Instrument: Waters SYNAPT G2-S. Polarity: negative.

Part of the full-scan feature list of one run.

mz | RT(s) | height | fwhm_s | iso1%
309.279 | 765 | 1.6e3 | 4 | -
238.912 | 765 | 1.5e3 | 5 | -
159.940 | 765 | 1.0e3 | 7 | -
341.222 | 765 | 8.5e2 | 4 | -
213.015 | 766 | 1.1e3 | 23 | -
443.247 | 771 | 5.5e3 | 4 | -
564.342 | 771 | 4.5e3 | 3 | 34
297.279 | 771 | 9.4e2 | 7 | -
100.934 | 773 | 3.8e3 | 91 | -
195.906 | 773 | 1.5e3 | 6 | -
176.895 | 773 | 1.2e3 | 8 | -
196.025 | 773 | 8.7e2 | 9 | -
272.883 | 773 | 8.5e2 | 11 | 22
149.995 | 801 | 1.2e3 | 5 | -
135.971 | 802 | 7.3e3 | 6 | -
141.924 | 803 | 1.2e5 | 5 | -
168.990 | 803 | 2.4e4 | 5 | -
142.924 | 803 | 1.3e4 | 5 | 7
97.934 | 803 | 4.9e3 | 5 | 8
201.906 | 803 | 4.5e3 | 7 | -
139.930 | 803 | 3.9e3 | 5 | -
143.923 | 803 | 3.3e3 | 5 | -
312.904 | 803 | 1.8e3 | 4 | -
265.148 | 804 | 3.4e5 | 5 | 10
316.779 | 804 | 7.5e4 | 3 | -
279.163 | 804 | 5.7e4 | 5 | 14
421.225 | 804 | 4.8e4 | 5 | 23
338.761 | 804 | 3.0e4 | 4 | 32
251.132 | 804 | 2.5e4 | 4 | 12
309.174 | 804 | 2.3e4 | 5 | -
438.685 | 804 | 2.0e4 | 3 | -
263.132 | 804 | 1.0e4 | 4 | -
353.200 | 804 | 1.0e4 | 7 | -
295.158 | 804 | 1.0e4 | 4 | -
365.073 | 804 | 8.5e3 | 5 | -
337.205 | 804 | 7.2e3 | 5 | 19
161.914 | 804 | 7.1e3 | 4 | -
339.184 | 804 | 6.8e3 | 4 | -
277.148 | 804 | 5.4e3 | 5 | -
521.149 | 804 | 5.2e3 | 3 | -
198.863 | 804 | 5.0e3 | 3 | -
323.189 | 804 | 4.8e3 | 5 | -
336.766 | 804 | 4.7e3 | 7 | -
397.226 | 804 | 4.3e3 | 5 | -
405.064 | 804 | 4.2e3 | 5 | -
115.921 | 804 | 3.4e3 | 5 | -
238.836 | 804 | 3.3e3 | 7 | -
291.163 | 804 | 3.1e3 | 3 | -
381.231 | 804 | 3.1e3 | 5 | -
351.220 | 804 | 2.6e3 | 6 | 27
184.864 | 804 | 2.4e3 | 5 | -
441.251 | 804 | 2.4e3 | 3 | -
367.215 | 804 | 2.2e3 | 3 | -
500.659 | 804 | 1.5e3 | 4 | -
180.891 | 804 | 1.3e3 | 5 | -
96.960 | 804 | 1.1e3 | 6 | -
216.854 | 805 | 3.5e5 | 4 | -
116.929 | 805 | 1.6e5 | 5 | -
199.851 | 805 | 1.4e5 | 4 | -
234.820 | 805 | 1.1e5 | 4 | -
293.179 | 805 | 7.2e4 | 3 | 13
217.854 | 805 | 6.5e4 | 4 | -
134.895 | 805 | 6.2e4 | 4 | -
200.854 | 805 | 4.7e4 | 4 | 16
236.817 | 805 | 3.7e4 | 4 | -
299.776 | 805 | 3.6e4 | 3 | -
214.859 | 805 | 2.4e4 | 4 | -
235.820 | 805 | 2.1e4 | 4 | -
218.853 | 805 | 2.1e4 | 4 | -
99.926 | 805 | 1.9e4 | 5 | -
136.892 | 805 | 1.8e4 | 4 | -
117.929 | 805 | 1.5e4 | 5 | 5
197.857 | 805 | 1.2e4 | 4 | -
307.195 | 805 | 1.0e4 | 4 | 18
201.851 | 805 | 9.1e3 | 4 | -
321.210 | 805 | 7.2e3 | 4 | 18
253.794 | 805 | 6.5e3 | 4 | -
135.895 | 805 | 4.8e3 | 4 | -
114.934 | 805 | 4.7e3 | 5 | -
275.168 | 805 | 4.6e3 | 4 | 17
118.928 | 805 | 4.0e3 | 5 | -
393.104 | 805 | 3.8e3 | 3 | -
222.841 | 805 | 3.8e3 | 6 | -
311.169 | 805 | 3.5e3 | 4 | -
297.153 | 805 | 2.8e3 | 4 | -
392.705 | 805 | 2.7e3 | 3 | -
283.781 | 805 | 2.6e3 | 8 | -
132.901 | 805 | 2.1e3 | 4 | -
303.200 | 805 | 2.1e3 | 4 | -
378.753 | 805 | 2.0e3 | 7 | 40
100.926 | 805 | 1.9e3 | 5 | -
325.184 | 805 | 1.9e3 | 4 | -
137.892 | 805 | 1.6e3 | 4 | -
395.247 | 805 | 1.0e3 | 3 | -
223.841 | 805 | 9.9e2 | 6 | -
425.257 | 805 | 9.1e2 | 6 | -
308.750 | 806 | 7.2e3 | 3 | -
208.825 | 806 | 5.1e3 | 4 | -
274.789 | 806 | 4.4e3 | 4 | -
310.746 | 806 | 4.3e3 | 3 | -
210.821 | 806 | 3.5e3 | 7 | -
412.691 | 806 | 3.1e3 | 4 | -
174.864 | 806 | 2.6e3 | 5 | -
306.752 | 806 | 2.1e3 | 3 | -
254.852 | 806 | 1.4e3 | 5 | -
276.785 | 806 | 1.4e3 | 5 | -
176.859 | 806 | 8.6e2 | 4 | -
256.846 | 807 | 1.3e4 | 5 | -
257.846 | 807 | 2.8e3 | 5 | -
258.846 | 807 | 1.2e3 | 6 | -
284.802 | 807 | 9.1e2 | 5 | -
272.790 | 807 | 8.9e2 | 4 | -
194.906 | 808 | 5.4e3 | 6 | 18
177.903 | 808 | 1.0e3 | 6 | -
250.840 | 808 | 9.3e2 | 5 | -
172.864 | 808 | 8.6e2 | 6 | -
280.622 | 809 | 9.6e3 | 10 | 29
279.614 | 809 | 2.9e3 | 12 | -
300.809 | 809 | 1.4e3 | 9 | -
368.797 | 809 | 1.1e3 | 9 | -
288.619 | 811 | 8.1e3 | 13 | 34
584.231 | 811 | 1.9e3 | 8 | -
281.621 | 811 | 1.5e3 | 10 | -
600.226 | 811 | 1.3e3 | 14 | 36
200.881 | 811 | 1.1e3 | 13 | -
264.856 | 812 | 1.3e3 | 10 | -
332.844 | 812 | 1.1e3 | 12 | -
280.116 | 813 | 9.3e2 | 13 | -
268.868 | 814 | 1.1e3 | 13 | 15
466.853 | 814 | 8.6e2 | 9 | -
398.867 | 815 | 1.2e3 | 12 | -
150.916 | 815 | 1.1e3 | 13 | -
342.872 | 816 | 4.1e3 | 16 | 25
410.859 | 816 | 2.4e3 | 17 | -
206.898 | 817 | 3.8e3 | 17 | -
478.847 | 817 | 2.5e3 | 12 | -
166.911 | 817 | 8.4e2 | 11 | -
287.611 | 817 | 8.3e2 | 14 | -
274.885 | 818 | 5.7e3 | 14 | 15
614.821 | 819 | 1.6e3 | 14 | -
102.957 | 819 | 1.3e3 | 18 | -
534.841 | 819 | 1.0e3 | 19 | -
546.833 | 820 | 2.5e3 | 11 | -
238.932 | 820 | 1.9e3 | 15 | -
374.906 | 820 | 1.9e3 | 7 | -
682.807 | 820 | 1.6e3 | 14 | -
646.852 | 820 | 9.4e2 | 4 | -
524.886 | 820 | 9.2e2 | 8 | -
954.755 | 821 | 2.0e3 | 6 | 32
818.781 | 821 | 1.9e3 | 7 | 20
750.794 | 821 | 1.8e3 | 7 | -
1022.749 | 821 | 1.8e3 | 7 | -
510.880 | 821 | 1.7e3 | 9 | -
578.867 | 821 | 1.7e3 | 8 | -
870.807 | 821 | 1.5e3 | 9 | -
426.922 | 821 | 1.3e3 | 10 | -
1090.730 | 821 | 1.2e3 | 8 | -
714.840 | 821 | 1.1e3 | 6 | -
592.873 | 821 | 1.0e3 | 10 | -
796.831 | 821 | 9.9e2 | 7 | -
728.846 | 821 | 9.7e2 | 6 | -
512.877 | 821 | 9.4e2 | 5 | -
902.741 | 821 | 9.3e2 | 7 | -
494.911 | 821 | 8.4e2 | 11 | -
248.960 | 823 | 7.1e4 | 7 | 4
316.948 | 823 | 6.4e4 | 7 | 6
112.986 | 823 | 5.3e4 | 7 | 2
384.934 | 823 | 4.8e4 | 7 | 7
452.922 | 823 | 4.7e4 | 6 | 7
520.909 | 823 | 3.9e4 | 6 | 8
588.896 | 823 | 3.6e4 | 5 | 10
180.973 | 823 | 2.2e4 | 7 | 4
656.883 | 823 | 2.0e4 | 5 | 11
724.869 | 823 | 1.5e4 | 5 | 14
792.856 | 823 | 1.2e4 | 5 | 14
860.843 | 823 | 1.1e4 | 5 | 15
928.830 | 823 | 7.8e3 | 5 | -
996.816 | 823 | 6.5e3 | 5 | 16
876.817 | 823 | 5.0e3 | 6 | -
1064.804 | 823 | 4.3e3 | 5 | -
1012.790 | 823 | 4.0e3 | 6 | -
1080.776 | 823 | 3.6e3 | 5 | -
894.835 | 823 | 3.3e3 | 5 | -
936.816 | 823 | 3.2e3 | 5 | -
970.810 | 823 | 3.1e3 | 5 | -
902.825 | 823 | 3.1e3 | 5 | -
962.822 | 823 | 2.9e3 | 5 | -
834.837 | 823 | 2.4e3 | 5 | -
868.830 | 823 | 2.4e3 | 5 | -
1004.801 | 823 | 2.3e3 | 5 | -
394.890 | 823 | 2.2e3 | 11 | -
886.767 | 823 | 1.9e3 | 6 | 32
306.919 | 823 | 1.9e3 | 17 | -
718.852 | 823 | 1.6e3 | 7 | -
442.893 | 823 | 1.6e3 | 11 | -
766.852 | 823 | 1.3e3 | 5 | -
938.799 | 823 | 1.3e3 | 5 | -
932.806 | 823 | 1.3e3 | 7 | -
646.856 | 823 | 1.3e3 | 5 | -
1000.791 | 823 | 1.1e3 | 5 | -
